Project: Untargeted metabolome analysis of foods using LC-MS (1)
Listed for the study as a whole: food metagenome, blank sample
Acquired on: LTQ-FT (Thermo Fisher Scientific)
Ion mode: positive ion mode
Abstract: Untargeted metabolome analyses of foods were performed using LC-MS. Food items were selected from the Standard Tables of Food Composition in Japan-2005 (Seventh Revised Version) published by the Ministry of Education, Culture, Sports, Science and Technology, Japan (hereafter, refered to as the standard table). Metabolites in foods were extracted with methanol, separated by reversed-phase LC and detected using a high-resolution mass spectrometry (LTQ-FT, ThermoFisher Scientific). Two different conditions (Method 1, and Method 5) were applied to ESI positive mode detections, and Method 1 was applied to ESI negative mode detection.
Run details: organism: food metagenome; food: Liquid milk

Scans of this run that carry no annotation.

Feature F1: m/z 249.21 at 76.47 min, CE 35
"100.967","0.045"
"107.057","0.021"
"113.131","0.025"
"116.965","0.060"
"121.096","0.023"
"136.075","0.029"
"173.021","1.000"
"207.130","0.023"
"230.958","0.096"

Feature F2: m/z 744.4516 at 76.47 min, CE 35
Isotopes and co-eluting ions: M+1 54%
"255.175","0.042"
"264.717","0.102"
"269.226","0.026"
"352.136","0.025"
"397.297","0.060"
"491.431","0.023"
"507.300","0.029"
"595.272","0.072"
"623.305","0.093"
"683.282","0.059"
"727.266","1.000"

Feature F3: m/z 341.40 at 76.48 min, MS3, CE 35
"108.940","0.038"
"121.019","0.139"
"134.974","0.094"
"143.053","0.084"
"149.255","0.073"
"173.084","0.085"
"199.035","0.039"
"233.184","0.240"
"241.158","0.111"
"247.114","0.125"
"251.246","0.229"
"277.400","0.035"
"299.034","0.064"
"323.338","1.000"

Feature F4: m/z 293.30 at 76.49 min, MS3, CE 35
"97.058","0.078"
"126.630","0.079"
"139.326","0.112"
"146.989","0.122"
"155.242","0.147"
"193.185","0.152"
"197.213","0.092"
"199.217","0.085"
"209.306","0.234"
"235.307","0.330"
"247.263","0.125"
"251.188","0.211"
"257.122","0.198"
"275.215","1.000"

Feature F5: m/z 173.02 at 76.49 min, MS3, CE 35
"114.893","0.547"
"116.985","1.000"

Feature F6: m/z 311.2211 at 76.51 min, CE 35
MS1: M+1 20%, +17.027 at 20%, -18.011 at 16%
"97.021","0.025"
"178.988","0.032"
"181.218","0.057"
"209.047","0.025"
"211.039","0.031"
"225.049","0.026"
"227.208","0.025"
"265.798","0.041"
"269.010","0.025"
"293.270","1.000"

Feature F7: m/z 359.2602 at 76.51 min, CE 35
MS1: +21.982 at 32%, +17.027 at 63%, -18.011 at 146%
"187.226","0.033"
"203.106","0.033"
"239.229","0.031"
"251.192","0.122"
"265.299","0.103"
"290.218","0.054"
"312.985","0.031"
"323.398","0.104"
"341.261","1.000"
"350.315","0.048"

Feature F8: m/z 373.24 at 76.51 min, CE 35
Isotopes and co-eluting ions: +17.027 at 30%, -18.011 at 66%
"173.159","0.104"
"199.121","0.037"
"228.770","0.042"
"269.157","0.066"
"279.201","0.282"
"281.253","0.354"
"285.005","0.055"
"313.328","0.065"
"327.242","0.079"
"337.298","0.115"
"354.694","0.274"
"355.319","1.000"
"356.276","0.065"
"364.419","0.042"

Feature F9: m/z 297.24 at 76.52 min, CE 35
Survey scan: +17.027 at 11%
"139.118","0.038"
"153.201","0.027"
"163.001","0.045"
"183.038","0.029"
"196.878","0.023"
"221.142","0.042"
"237.120","0.028"
"239.218","0.182"
"243.105","0.032"
"257.212","0.038"
"261.117","0.101"
"279.191","1.000"

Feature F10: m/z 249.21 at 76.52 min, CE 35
"100.956","0.029"
"114.877","0.280"
"160.966","0.032"
"165.064","0.023"
"169.161","0.058"
"172.995","1.000"
"191.160","0.022"
"221.175","0.031"
"230.953","0.125"

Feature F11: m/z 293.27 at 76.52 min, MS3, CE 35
"92.978","0.267"
"123.853","0.127"
"147.160","0.203"
"161.146","1.000"
"167.087","0.221"
"184.995","0.311"
"197.210","0.180"
"207.100","0.100"
"235.254","0.979"
"248.933","0.715"
"275.307","0.415"

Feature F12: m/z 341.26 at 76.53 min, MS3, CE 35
"106.823","0.050"
"135.187","0.368"
"158.962","0.179"
"162.960","0.088"
"173.195","0.370"
"176.935","0.273"
"187.136","0.466"
"232.785","0.171"
"251.179","0.294"
"299.418","0.050"
"323.378","1.000"

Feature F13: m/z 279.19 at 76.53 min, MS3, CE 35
"71.804","0.525"
"91.117","0.422"
"97.060","0.302"
"109.008","0.668"
"124.779","0.229"
"134.895","0.217"
"136.868","0.488"
"152.969","0.421"
"203.092","0.538"
"221.061","0.948"
"243.263","0.984"
"248.121","0.282"
"251.208","0.239"
"261.003","1.000"

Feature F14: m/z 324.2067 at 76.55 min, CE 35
"212.077","0.038"
"268.174","1.000"

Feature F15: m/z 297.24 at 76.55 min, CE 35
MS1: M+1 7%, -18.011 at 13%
"141.007","0.026"
"183.057","0.032"
"195.119","0.036"
"197.053","0.090"
"209.111","0.029"
"221.082","0.023"
"239.247","0.072"
"243.115","0.024"
"251.308","0.020"
"255.276","0.021"
"261.277","0.037"
"279.247","1.000"
"281.209","0.026"
"288.709","0.022"

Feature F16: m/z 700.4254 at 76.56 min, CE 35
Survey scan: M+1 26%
"235.135","0.030"
"268.969","0.093"
"294.984","0.146"
"307.135","0.130"
"385.153","0.042"
"595.674","0.039"
"682.755","0.512"
"683.421","1.000"

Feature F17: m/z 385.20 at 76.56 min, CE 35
"241.183","0.499"
"256.897","0.261"
"269.243","0.146"
"283.231","0.187"
"285.198","0.221"
"297.216","1.000"
"299.204","0.327"
"311.319","0.716"
"323.217","0.492"
"325.355","0.435"
"338.323","0.469"
"341.111","0.379"
"354.866","0.250"
"367.327","0.976"

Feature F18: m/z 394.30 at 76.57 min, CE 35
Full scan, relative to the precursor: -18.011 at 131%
"135.146","0.112"
"211.200","0.078"
"231.033","0.053"
"280.289","0.118"
"338.049","0.046"
"339.156","0.147"
"341.204","0.346"
"348.195","0.100"
"353.163","0.068"
"360.001","0.086"
"363.287","0.229"
"373.460","0.064"
"376.296","1.000"
"377.266","0.774"

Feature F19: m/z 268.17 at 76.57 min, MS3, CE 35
"212.046","1.000"
"252.040","0.045"

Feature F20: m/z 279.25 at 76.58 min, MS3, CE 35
"141.013","0.249"
"150.816","0.471"
"152.328","0.115"
"154.874","0.434"
"159.000","0.184"
"160.891","0.176"
"169.046","0.796"
"182.537","0.208"
"183.173","0.165"
"203.094","0.345"
"211.380","0.280"
"237.393","0.446"
"243.252","1.000"
"261.346","0.533"

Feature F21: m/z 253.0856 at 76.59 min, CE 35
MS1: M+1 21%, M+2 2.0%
"129.029","0.075"
"132.940","0.051"
"135.010","0.055"
"151.021","1.000"
"151.954","0.105"
"177.065","0.049"
"183.138","0.049"
"197.152","0.092"
"199.125","0.093"
"211.189","0.068"
"225.203","0.193"
"235.155","0.532"
"238.144","0.215"
"240.899","0.069"

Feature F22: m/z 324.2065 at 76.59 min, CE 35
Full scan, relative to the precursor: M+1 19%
"268.185","1.000"

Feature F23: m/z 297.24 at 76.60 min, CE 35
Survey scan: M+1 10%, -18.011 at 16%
"149.042","0.022"
"171.106","0.029"
"196.902","0.051"
"199.207","0.032"
"239.018","0.086"
"243.182","0.031"
"253.113","0.039"
"279.263","1.000"

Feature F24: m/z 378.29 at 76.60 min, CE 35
"110.989","0.216"
"164.955","0.520"
"175.129","0.548"
"229.192","0.201"
"237.276","0.400"
"260.862","0.329"
"265.222","0.335"
"280.137","0.322"
"289.106","1.000"
"291.249","0.448"
"304.119","0.227"
"314.827","0.234"
"343.072","0.494"
"361.307","0.455"

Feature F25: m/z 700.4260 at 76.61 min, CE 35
"221.107","0.063"
"239.253","0.054"
"269.179","0.024"
"337.315","0.026"
"353.360","0.063"
"441.285","0.037"
"444.659","0.048"
"492.577","0.025"
"506.287","0.039"
"541.852","0.026"
"604.433","0.047"
"664.426","0.087"
"665.517","0.033"
"683.377","1.000"

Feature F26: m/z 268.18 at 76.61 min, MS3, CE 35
"212.090","1.000"
"252.112","0.063"

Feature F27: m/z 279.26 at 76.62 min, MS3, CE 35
"109.124","0.197"
"147.096","0.196"
"151.673","0.150"
"165.211","0.068"
"193.454","0.575"
"203.489","0.266"
"220.972","0.415"
"237.425","0.063"
"243.339","0.298"
"251.329","0.208"
"261.300","1.000"

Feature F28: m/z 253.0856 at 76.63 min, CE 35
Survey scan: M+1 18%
"95.053","0.049"
"137.104","0.036"
"151.026","1.000"
"161.066","0.053"
"172.921","0.037"
"181.096","0.047"
"194.898","0.044"
"207.060","0.100"
"211.187","0.072"
"217.227","0.073"
"225.192","0.081"
"235.104","0.142"
"238.164","0.071"
"253.084","0.377"

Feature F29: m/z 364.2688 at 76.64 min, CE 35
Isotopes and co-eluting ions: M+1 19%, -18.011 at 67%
"121.065","0.112"
"124.883","0.177"
"126.831","0.079"
"137.149","0.309"
"167.113","0.130"
"202.066","0.236"
"251.061","0.075"
"305.167","0.483"
"322.781","0.104"
"328.750","0.211"
"333.181","0.078"
"337.398","0.085"
"346.076","1.000"
"347.201","0.681"

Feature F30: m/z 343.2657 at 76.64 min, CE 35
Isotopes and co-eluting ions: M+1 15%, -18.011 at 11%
"325.353","1.000"

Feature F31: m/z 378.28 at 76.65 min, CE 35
"123.160","0.149"
"126.958","0.158"
"137.130","0.179"
"138.868","0.198"
"145.055","0.191"
"214.914","0.162"
"277.274","0.134"
"279.230","0.320"
"291.017","0.126"
"328.997","0.179"
"343.143","0.189"
"360.099","1.000"
"361.061","0.745"
"369.311","0.415"

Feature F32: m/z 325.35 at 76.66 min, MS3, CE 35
"94.966","0.126"
"134.984","0.102"
"136.774","0.100"
"154.999","0.096"
"159.141","0.086"
"183.129","0.149"
"196.962","0.108"
"210.654","0.105"
"225.168","0.289"
"229.329","0.098"
"247.231","0.361"
"269.180","0.115"
"283.293","0.236"
"307.225","1.000"

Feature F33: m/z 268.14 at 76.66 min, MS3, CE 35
"212.140","1.000"
"252.260","0.060"

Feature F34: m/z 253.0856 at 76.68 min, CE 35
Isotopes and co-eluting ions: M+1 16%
"129.036","0.155"
"137.067","0.102"
"151.005","1.000"
"151.965","0.115"
"166.979","0.133"
"169.178","0.078"
"179.194","0.145"
"185.121","0.083"
"209.195","0.075"
"211.190","0.067"
"225.235","0.113"
"238.173","0.407"
"239.101","0.129"
"250.214","0.072"

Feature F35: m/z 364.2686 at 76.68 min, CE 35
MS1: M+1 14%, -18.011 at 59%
"107.029","0.144"
"130.037","0.161"
"141.094","0.165"
"203.064","0.145"
"215.090","0.175"
"223.091","0.142"
"297.180","0.124"
"305.197","0.581"
"314.946","0.109"
"328.859","0.264"
"332.860","0.125"
"342.773","0.134"
"346.212","1.000"
"347.226","0.899"

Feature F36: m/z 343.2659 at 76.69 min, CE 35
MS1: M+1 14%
"307.372","0.029"
"325.292","1.000"

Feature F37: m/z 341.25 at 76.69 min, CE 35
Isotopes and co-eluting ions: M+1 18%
"149.100","0.023"
"160.958","0.028"
"247.186","0.050"
"257.115","0.021"
"295.177","0.023"
"297.205","0.028"
"299.953","0.025"
"323.322","1.000"

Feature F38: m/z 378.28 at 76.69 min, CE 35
"113.152","0.060"
"136.850","0.090"
"153.085","0.157"
"162.958","0.105"
"171.877","0.138"
"190.899","0.103"
"195.198","0.176"
"208.918","0.132"
"277.343","0.218"
"278.047","0.161"
"315.141","0.101"
"343.427","0.280"
"360.158","1.000"
"360.978","0.193"

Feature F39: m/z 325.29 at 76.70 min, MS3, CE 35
"122.892","0.099"
"137.060","0.155"
"157.107","0.133"
"159.073","0.138"
"168.979","0.258"
"173.056","0.136"
"183.034","0.136"
"199.200","0.087"
"225.252","0.095"
"229.088","0.166"
"247.231","0.580"
"269.313","0.238"
"279.035","0.100"
"307.269","1.000"

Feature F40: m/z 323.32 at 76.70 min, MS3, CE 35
"109.067","0.095"
"149.012","0.148"
"169.135","0.311"
"171.121","0.083"
"182.980","0.133"
"197.112","0.125"
"209.005","0.081"
"212.782","0.073"
"227.324","0.064"
"245.399","0.198"
"247.371","0.442"
"287.153","0.111"
"295.262","0.297"
"305.247","1.000"

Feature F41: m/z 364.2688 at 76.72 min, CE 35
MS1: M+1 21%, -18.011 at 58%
"106.888","0.105"
"138.934","0.144"
"145.151","0.116"
"189.142","0.095"
"202.977","0.198"
"207.147","0.106"
"223.009","0.125"
"245.008","0.076"
"277.266","0.168"
"305.071","0.086"
"329.147","0.087"
"335.263","0.087"
"346.124","1.000"
"347.185","0.866"

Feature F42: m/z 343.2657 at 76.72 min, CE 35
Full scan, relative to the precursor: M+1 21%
"307.332","0.029"
"308.198","0.021"
"325.307","1.000"

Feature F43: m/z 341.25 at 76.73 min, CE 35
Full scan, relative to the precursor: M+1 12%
"121.092","0.020"
"133.002","0.020"
"175.080","0.029"
"247.191","0.031"
"258.289","0.028"
"323.289","1.000"

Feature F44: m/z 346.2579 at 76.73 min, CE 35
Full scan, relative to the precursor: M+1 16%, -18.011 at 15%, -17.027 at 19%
"189.233","0.147"
"199.190","0.308"
"211.121","0.230"
"221.234","0.198"
"225.237","0.202"
"241.145","0.186"
"253.083","0.240"
"275.345","0.364"
"293.190","0.562"
"297.241","0.520"
"310.893","0.224"
"315.032","0.271"
"328.269","1.000"
"329.164","0.308"

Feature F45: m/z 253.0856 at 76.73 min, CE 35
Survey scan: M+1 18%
"150.991","1.000"
"152.064","0.258"
"154.905","0.070"
"162.183","0.127"
"195.204","0.115"
"198.246","0.110"
"217.221","0.131"
"218.080","0.062"
"225.184","0.098"
"235.173","0.212"
"236.227","0.337"
"238.151","0.061"
"239.146","0.095"
"247.881","0.087"

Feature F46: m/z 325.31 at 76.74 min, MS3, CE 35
"123.114","0.097"
"129.018","0.046"
"141.059","0.069"
"158.842","0.052"
"169.143","0.171"
"170.976","0.069"
"182.829","0.064"
"185.092","0.167"
"243.220","0.079"
"247.199","0.500"
"267.491","0.062"
"269.244","0.052"
"289.356","0.097"
"307.289","1.000"

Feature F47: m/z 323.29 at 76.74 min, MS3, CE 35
"105.017","0.409"
"169.121","0.652"
"181.173","0.249"
"183.049","0.485"
"196.905","0.927"
"211.145","0.215"
"239.087","0.215"
"245.151","0.332"
"247.325","0.919"
"253.352","0.398"
"263.506","0.349"
"287.352","0.293"
"295.432","0.528"
"305.369","1.000"

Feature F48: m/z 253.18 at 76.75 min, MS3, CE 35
"151.261","1.000"
"210.252","0.480"

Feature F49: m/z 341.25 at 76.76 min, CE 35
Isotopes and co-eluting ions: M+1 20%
"108.999","0.020"
"135.125","0.023"
"247.208","0.054"
"300.121","0.046"
"323.349","1.000"

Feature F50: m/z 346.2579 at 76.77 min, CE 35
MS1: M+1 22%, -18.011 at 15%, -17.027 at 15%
"154.904","0.158"
"179.055","0.119"
"199.107","0.188"
"223.233","0.194"
"235.123","0.118"
"239.168","0.188"
"255.822","0.117"
"275.208","0.352"
"279.254","0.116"
"293.239","0.184"
"296.999","0.163"
"326.937","0.170"
"328.316","1.000"
"329.063","0.368"

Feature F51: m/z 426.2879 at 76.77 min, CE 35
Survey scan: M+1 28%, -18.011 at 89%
"135.038","0.243"
"210.817","0.173"
"268.140","0.161"
"271.254","0.302"
"281.051","0.182"
"299.308","0.348"
"339.147","0.285"
"350.001","0.816"
"365.338","0.316"
"372.979","0.475"
"384.881","1.000"
"407.458","0.797"
"408.269","0.501"
"410.667","0.252"

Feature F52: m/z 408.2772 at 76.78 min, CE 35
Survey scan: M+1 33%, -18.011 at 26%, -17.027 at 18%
"173.039","0.075"
"187.159","0.120"
"204.149","0.091"
"247.281","0.073"
"265.143","0.364"
"269.119","0.143"
"281.133","0.103"
"333.152","0.089"
"341.327","0.145"
"354.960","0.523"
"358.838","0.559"
"373.228","0.201"
"390.427","1.000"
"391.289","0.305"

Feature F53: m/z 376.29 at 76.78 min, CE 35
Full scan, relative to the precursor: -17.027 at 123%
"212.919","0.130"
"221.147","0.181"
"249.141","0.140"
"256.290","0.137"
"263.126","0.203"
"277.346","0.113"
"286.158","0.230"
"313.959","0.170"
"319.181","0.133"
"327.239","0.228"
"341.202","1.000"
"345.142","0.309"
"358.180","0.251"
"359.144","0.763"

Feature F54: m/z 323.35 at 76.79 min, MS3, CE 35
"121.095","0.174"
"157.057","0.147"
"168.816","0.542"
"183.135","0.677"
"195.247","0.185"
"197.038","0.221"
"203.230","0.112"
"227.285","0.125"
"245.340","0.193"
"253.062","0.120"
"277.491","0.158"
"286.985","0.157"
"295.392","0.158"
"305.279","1.000"

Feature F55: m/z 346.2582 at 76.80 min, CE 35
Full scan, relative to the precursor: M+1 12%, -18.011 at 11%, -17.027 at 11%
"154.981","0.216"
"192.102","0.215"
"195.187","0.184"
"199.005","0.312"
"227.189","0.225"
"241.078","0.246"
"275.034","0.505"
"293.246","0.945"
"300.131","0.175"
"310.247","0.442"
"311.062","0.283"
"315.262","0.266"
"328.174","1.000"
"329.163","0.191"

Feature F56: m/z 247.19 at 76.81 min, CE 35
"186.823","0.024"
"229.115","1.000"

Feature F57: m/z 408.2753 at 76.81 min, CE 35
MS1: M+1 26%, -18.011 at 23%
"191.065","0.081"
"241.104","0.070"
"266.121","0.127"
"273.036","0.079"
"284.813","0.094"
"323.402","0.121"
"341.194","0.225"
"351.179","0.050"
"355.062","0.105"
"359.079","0.124"
"365.184","0.050"
"372.188","0.058"
"377.278","0.061"
"390.252","1.000"

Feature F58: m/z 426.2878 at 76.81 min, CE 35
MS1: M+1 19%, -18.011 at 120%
"147.021","0.147"
"261.745","0.103"
"280.133","0.101"
"311.145","0.170"
"315.313","0.352"
"326.092","0.097"
"339.008","0.179"
"339.811","0.122"
"356.977","0.138"
"359.414","0.128"
"392.376","0.247"
"408.036","1.000"
"409.284","0.313"
"411.260","0.859"

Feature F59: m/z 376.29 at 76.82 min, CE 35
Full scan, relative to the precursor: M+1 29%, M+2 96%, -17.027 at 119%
"159.193","0.097"
"169.092","0.121"
"213.165","0.344"
"226.952","0.160"
"255.078","0.144"
"277.104","0.086"
"317.316","0.101"
"320.224","0.114"
"327.140","0.362"
"341.219","1.000"
"358.052","0.607"
"358.964","0.561"
"360.806","0.148"
"367.747","0.162"

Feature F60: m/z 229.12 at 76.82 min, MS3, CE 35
"70.995","0.040"
"80.898","0.250"
"85.089","0.117"
"92.948","0.031"
"94.964","0.303"
"96.848","0.022"
"117.009","0.110"
"136.491","0.038"
"137.137","0.129"
"154.957","1.000"
"173.228","0.813"
"181.101","0.045"
"210.663","0.039"
